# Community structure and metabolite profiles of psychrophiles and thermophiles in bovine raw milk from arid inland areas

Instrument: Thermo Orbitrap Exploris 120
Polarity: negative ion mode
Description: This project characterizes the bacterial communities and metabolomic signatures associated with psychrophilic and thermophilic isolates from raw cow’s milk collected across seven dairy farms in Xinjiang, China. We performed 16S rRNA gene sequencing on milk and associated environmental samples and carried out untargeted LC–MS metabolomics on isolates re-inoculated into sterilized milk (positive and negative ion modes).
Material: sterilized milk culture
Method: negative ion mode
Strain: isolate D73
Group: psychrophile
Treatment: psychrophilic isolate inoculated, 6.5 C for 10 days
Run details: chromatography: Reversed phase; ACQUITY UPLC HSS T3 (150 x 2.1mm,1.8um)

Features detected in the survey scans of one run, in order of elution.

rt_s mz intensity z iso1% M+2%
319 657.245 5.6e4 1 59 36
319 777.269 3.8e4 - - -
319 617.110 3.4e4 - - -
319 315.058 3.0e4 - - -
319 427.111 2.5e4 - - -
319 593.104 2.4e4 - - -
319 122.000 2.4e4 - - -
319 907.171 2.2e4 - - -
319 779.268 2.2e4 - - -
319 561.024 2.1e4 - - -
319 483.067 2.1e4 - - -
319 182.994 2.1e4 - - -
319 372.808 1.6e4 - - -
319 150.998 1.6e4 - - -
319 458.026 1.5e4 - - -
319 727.254 1.0e5 1 64 28
319 558.348 8.8e4 1 38 -
319 699.292 7.8e4 1 70 34
319 522.250 6.0e4 - - -
319 355.112 5.1e4 - - -
319 437.071 4.5e4 - - -
319 395.106 4.1e4 - - -
319 563.309 4.0e4 - - -
319 318.888 3.6e4 - - -
319 203.072 3.5e4 - - -
319 382.131 3.3e4 - - -
319 165.838 3.1e4 - - -
319 597.424 2.9e4 - - -
319 330.166 2.9e4 - - -
319 238.892 2.5e4 - - -
319 299.223 2.5e4 - - -
319 196.886 2.2e4 - - -
319 215.877 2.2e4 - - -
319 420.865 2.1e4 - - -
319 212.104 2.0e4 - - -
319 195.900 1.9e4 - - -
319 239.913 1.8e4 - - -
319 675.400 1.7e4 - - -
319 223.040 1.6e4 - - -
319 518.977 1.5e4 - - -
320 745.265 1.8e5 1 54 44
320 333.136 7.8e4 - - -
320 405.066 7.0e4 - - -
320 323.107 6.6e4 - - -
320 553.286 6.6e4 - - -
320 585.290 6.4e4 1 38 -
320 350.126 6.0e4 - - -
320 703.217 5.3e4 1 50 -
320 316.779 4.7e4 - - -
320 805.230 4.4e4 1 66 -
320 349.191 3.9e4 - - -
320 561.098 3.9e4 - - -
320 531.304 3.8e4 - - -
320 471.118 3.4e4 - - -
320 461.008 2.7e4 - - -
320 607.266 2.6e4 - - -
320 325.104 2.3e4 - - -
320 230.986 2.1e4 - - -
320 179.989 2.1e4 - - -
320 225.056 2.0e4 - - -
320 242.177 1.9e4 - - -
320 554.255 1.6e4 - - -
320 183.103 1.4e4 - - -
320 277.181 1.1e5 1 22 -
320 328.169 7.7e4 - - -
320 685.207 7.7e4 1 45 32
320 315.894 7.6e4 - - -
320 177.903 6.4e4 - - -
320 273.972 6.0e4 - - -
320 553.201 5.8e4 - - -
320 292.837 4.3e4 - - -
320 376.857 3.4e4 - - -
320 286.987 3.0e4 - - -
320 237.917 2.7e4 - - -
320 298.880 2.2e4 - - -
320 570.339 2.1e4 - - -
320 363.115 2.0e4 - - -
320 235.122 1.9e4 - - -
320 319.048 5.5e4 - - -
320 213.880 4.8e4 - - -
320 356.019 3.9e4 - - -
320 251.114 2.7e4 - - -
320 370.341 2.2e4 - - -
320 314.896 2.0e4 - - -
320 307.159 1.8e4 - - -
320 475.200 1.7e4 - - -
320 357.108 1.5e4 - - -
320 212.835 1.5e4 - - -
320 164.927 1.2e4 - - -
321 114.934 1.4e5 - - -
321 275.042 8.3e4 - - -
321 195.045 3.6e4 - - -
321 537.988 3.2e4 - - -
321 175.116 2.6e4 - - -
321 299.099 2.4e4 - - -
321 219.123 2.3e4 - - -
321 253.181 2.1e4 - - -
321 211.099 1.9e4 - - -
321 629.429 1.8e4 - - -
321 597.314 1.7e4 - - -
321 477.161 1.6e4 - - -
321 640.001 1.6e4 - - -
321 492.343 1.3e4 - - -
321 425.197 1.1e5 1 27 -
321 223.029 8.1e4 - - -
321 166.051 8.0e4 - - -
321 466.057 2.1e4 - - -
321 253.093 1.7e4 - - -
321 111.009 1.6e4 - - -
321 114.935 1.1e5 - - -
321 137.025 4.2e4 - - -
321 460.010 4.0e4 - - -
321 327.163 2.5e4 - - -
321 276.932 2.5e4 - - -
321 637.420 2.3e4 - - -
321 355.158 2.2e4 - - -
321 846.679 1.9e4 - - -
321 272.981 1.7e4 - - -
321 348.971 1.7e4 - - -
321 198.954 1.6e4 - - -
321 429.198 1.6e4 - - -
322 473.038 7.1e4 1 32 -
322 440.242 5.9e4 - - -
322 300.966 4.2e4 - - -
322 289.054 3.9e4 - - -
322 419.051 3.1e4 - - -
322 355.196 2.2e4 - - -
322 621.438 2.0e4 - - -
322 198.004 1.6e4 - - -
322 778.270 1.3e4 - - -
322 594.964 6.8e4 - - -
322 291.197 3.1e4 - - -
322 459.045 2.9e4 - - -
322 546.273 2.6e4 - - -
322 405.231 2.4e4 - - -
322 325.148 1.9e4 - - -
322 606.032 1.8e4 - - -
322 855.660 1.8e4 - - -
322 287.223 1.4e4 - - -
322 826.562 1.4e4 - - -
322 459.009 9.1e4 - - -
322 849.188 5.3e4 - - -
322 592.279 1.9e4 - - -
322 518.977 1.7e4 - - -
322 476.037 1.5e4 - - -
322 377.086 3.5e4 - - -
322 163.840 3.1e4 - - -
322 538.986 2.1e4 - - -
322 469.261 2.0e4 - - -
322 299.044 1.5e4 - - -
323 269.028 5.6e4 - - -
323 298.048 2.9e4 - - -
323 309.174 1.9e4 - - -
323 164.072 1.6e4 - - -
323 369.265 1.6e4 - - -
323 154.999 1.5e4 - - -
323 215.033 1.3e4 - - -
323 193.087 7.5e4 - - -
323 699.140 5.3e4 - - -
323 475.036 3.6e4 - - -
323 635.126 3.2e4 - - -
323 382.988 2.1e4 - - -
323 137.987 1.7e4 - - -
323 164.036 1.4e4 - - -
323 165.056 1.4e4 - - -
323 949.115 1.3e4 - - -
323 799.065 3.1e4 - - -
323 593.145 2.2e4 - - -
323 441.193 2.1e4 - - -
323 194.918 2.1e4 - - -
323 735.052 1.9e4 - - -
323 199.134 1.7e4 - - -
323 214.833 1.5e4 - - -
324 801.171 9.0e4 1 35 -
324 536.987 5.8e4 - - -
324 901.097 3.1e4 - - -
324 226.072 2.8e4 - - -
324 533.006 2.7e4 - - -
324 762.136 2.0e4 - - -
324 116.035 2.0e4 - - -
324 355.224 1.8e4 - - -
324 315.254 1.8e4 - - -
324 737.158 1.5e4 - - -
324 183.103 1.5e4 - - -
324 312.095 1.4e4 - - -
324 100.926 1.3e4 - - -
324 311.129 6.7e4 - - -
324 330.919 2.7e4 - - -
324 115.040 2.7e4 - - -
324 258.999 2.0e4 - - -
324 387.971 2.0e4 - - -
324 591.060 1.8e4 - - -
324 420.864 1.6e4 - - -
324 298.880 1.5e4 - - -
324 560.311 1.4e4 - - -
324 103.004 1.4e4 - - -
324 383.071 1.1e5 - - -
324 478.021 4.2e4 - - -
324 971.184 2.4e4 - - -
324 317.089 1.9e4 - - -
324 406.978 1.7e4 - - -
324 659.010 1.7e4 - - -
324 147.030 1.7e4 - - -
324 144.067 1.4e4 - - -
324 180.030 1.3e4 - - -
324 433.072 4.7e4 - - -
324 467.261 3.3e4 - - -
324 241.033 1.8e4 - - -
324 170.018 1.7e4 - - -
324 211.099 1.4e4 - - -
324 267.197 1.2e4 - - -
325 367.192 1.3e4 - - -
325 114.020 1.3e4 - - -
325 240.945 1.3e4 - - -
325 198.989 1.3e4 - - -
325 522.202 4.1e4 1 41 -
325 450.271 3.9e4 - - -
325 489.062 2.2e4 - - -
325 155.010 1.9e4 - - -
325 162.049 1.9e4 - - -
325 507.262 7.3e4 1 33 -
325 213.056 2.3e4 - - -
325 904.506 1.8e4 - - -
325 442.239 1.8e4 - - -
325 141.020 1.4e4 - - -
325 257.212 1.3e4 - - -
325 258.023 1.3e4 - - -
326 553.268 4.1e4 1 37 -
326 457.248 1.7e4 - - -
326 510.173 1.5e4 - - -
326 515.061 1.2e4 - - -
326 294.216 1.2e4 - - -
326 198.954 1.3e4 - - -
326 212.835 1.2e4 - - -
326 918.524 5.4e4 1 63 49
326 116.934 2.1e4 - - -
326 321.077 2.1e4 - - -
326 115.004 1.6e4 - - -
326 274.976 1.5e4 - - -
326 138.890 1.3e4 - - -
327 275.169 2.0e4 - - -
327 929.606 1.9e4 - - -
327 215.033 1.7e4 - - -
327 323.156 1.3e4 - - -
327 351.185 1.6e4 - - -
327 325.239 3.3e4 - - -
327 255.197 2.6e4 - - -
327 833.664 1.9e4 - - -
327 860.637 1.7e4 - - -
327 152.035 1.6e4 - - -
327 173.082 1.6e4 - - -
327 383.188 1.5e4 - - -
327 246.887 1.3e4 - - -
328 913.200 4.9e4 3 124 -
328 153.020 4.4e4 - - -
328 256.847 3.5e4 - - -
328 915.529 3.4e4 1 38 -
328 552.181 2.8e4 - - -
328 183.030 2.3e4 - - -
328 914.204 2.0e4 3 190 -
328 309.993 1.6e4 - - -
328 534.139 1.6e4 - - -
328 162.914 1.3e4 - - -
328 169.014 1.4e5 - - -
328 477.020 9.3e4 - - -
328 118.927 8.4e4 - - -
328 335.223 7.1e4 1 26 -
328 285.065 7.0e4 - - -
328 469.259 2.6e4 - - -
328 338.985 2.5e4 - - -
328 932.540 2.5e4 - - -
328 387.971 2.1e4 - - -
328 623.257 2.1e4 - - -
328 182.010 2.0e4 - - -
328 934.538 1.4e4 - - -
328 224.027 1.7e5 1 12 -
328 225.025 1.4e5 - - -
328 359.084 1.1e5 - - -
328 489.213 3.3e4 - - -
328 577.184 2.3e4 - - -
328 271.061 2.2e4 - - -
328 255.968 2.1e4 - - -
328 965.109 2.1e4 - - -
328 848.651 2.1e4 - - -
328 356.172 1.9e4 - - -
328 213.964 1.9e4 - - -
328 515.123 1.8e4 - - -
328 560.311 1.7e4 - - -
328 394.017 1.7e4 - - -
328 446.224 1.6e4 - - -
328 747.568 1.6e4 - - -
328 180.989 1.5e4 - - -
328 144.927 1.5e4 - - -
328 563.022 1.4e4 - - -
328 226.065 1.3e4 - - -
329 865.184 9.4e4 1 41 -
329 389.189 6.2e4 - - -
329 533.138 5.4e4 - - -
329 554.179 3.9e4 - - -
329 653.162 2.3e4 - - -
329 151.040 1.7e4 - - -
329 213.026 1.6e4 - - -
329 822.578 2.6e4 - - -
329 795.176 2.0e4 - - -
329 340.958 1.9e4 - - -
329 475.200 1.9e4 - - -
329 329.153 1.8e4 - - -
329 689.139 1.7e4 - - -
329 327.254 1.6e4 - - -
329 214.833 1.6e4 - - -
329 814.561 2.4e4 - - -
329 227.035 2.3e4 - - -
329 201.906 2.2e4 - - -
329 562.025 2.0e4 - - -
329 351.218 1.7e4 - - -
329 510.173 1.7e4 - - -
329 874.668 1.4e4 - - -
329 331.249 2.4e4 - - -
329 504.056 1.8e4 - - -
329 904.540 1.7e4 - - -
329 849.649 1.7e4 - - -
329 200.987 1.6e4 - - -
329 635.124 1.5e4 - - -
330 501.055 1.9e5 - - -
330 323.169 1.2e5 - - -
330 647.229 8.2e4 1 35 -
330 433.193 2.8e4 - - -
330 370.161 2.2e4 - - -
330 298.880 1.7e4 - - -
330 579.167 1.4e5 1 34 -
330 396.061 1.3e5 - - -
330 533.349 5.3e4 - - -
330 763.150 4.8e4 - - -
330 112.955 3.7e4 - - -
330 657.012 3.6e4 - - -
330 863.075 1.6e4 - - -
330 451.087 1.1e5 - - -
330 487.343 9.0e4 1 49 -
330 243.197 4.3e4 - - -
330 640.002 2.5e4 - - -
331 217.854 1.6e5 - - -
331 177.092 1.2e5 - - -
331 123.902 1.2e5 - - -
331 503.078 4.2e4 - - -
331 324.172 2.5e4 - - -
331 479.019 2.3e4 - - -
331 381.224 2.2e4 - - -
331 278.221 1.9e4 - - -
331 361.081 1.7e4 - - -
331 379.156 2.0e5 1 19 -
331 623.345 2.0e5 1 38 12
331 675.225 1.9e5 1 44 -
331 369.127 1.2e5 1 26 -
331 485.134 9.4e4 1 30 -
331 643.444 7.1e4 1 52 -
331 731.229 5.4e4 1 44 -
331 851.252 4.7e4 1 60 -
331 441.126 4.3e4 - - -
331 599.221 4.0e4 - - -
331 395.212 3.4e4 - - -
331 376.857 3.2e4 - - -
331 459.202 2.8e4 - - -
331 721.422 2.7e4 - - -
331 112.052 2.6e4 - - -
331 442.104 1.7e4 - - -
331 773.276 1.1e5 1 62 46
331 191.108 7.5e4 - - -
331 199.851 7.3e4 - - -
331 316.779 6.9e4 1 31 -
331 605.032 4.9e4 - - -
331 218.852 4.8e4 - - -
331 452.089 4.2e4 - - -
331 639.001 3.8e4 - - -
331 668.404 3.5e4 - - -
331 696.434 3.4e4 - - -
331 321.220 3.4e4 - - -
331 196.886 3.2e4 - - -
331 600.223 3.0e4 - - -
331 426.200 2.8e4 - - -
331 745.252 2.6e4 - - -
331 459.100 2.5e4 - - -
331 835.508 2.2e4 - - -
331 138.890 2.2e4 - - -
331 154.966 2.1e4 - - -
331 793.159 2.1e4 - - -
331 449.312 1.8e4 - - -
331 645.328 1.7e5 1 37 -
331 396.146 8.7e4 - - -
331 568.270 6.1e4 - - -
331 607.119 5.7e4 - - -
331 409.136 4.2e4 - - -
331 291.197 3.7e4 - - -
331 653.285 3.6e4 - - -
331 582.034 3.2e4 - - -
331 183.012 3.2e4 - - -
331 130.999 2.8e4 - - -
331 431.118 2.5e4 - - -
331 394.868 2.5e4 - - -
331 146.961 2.3e4 - - -
331 255.823 2.1e4 - - -
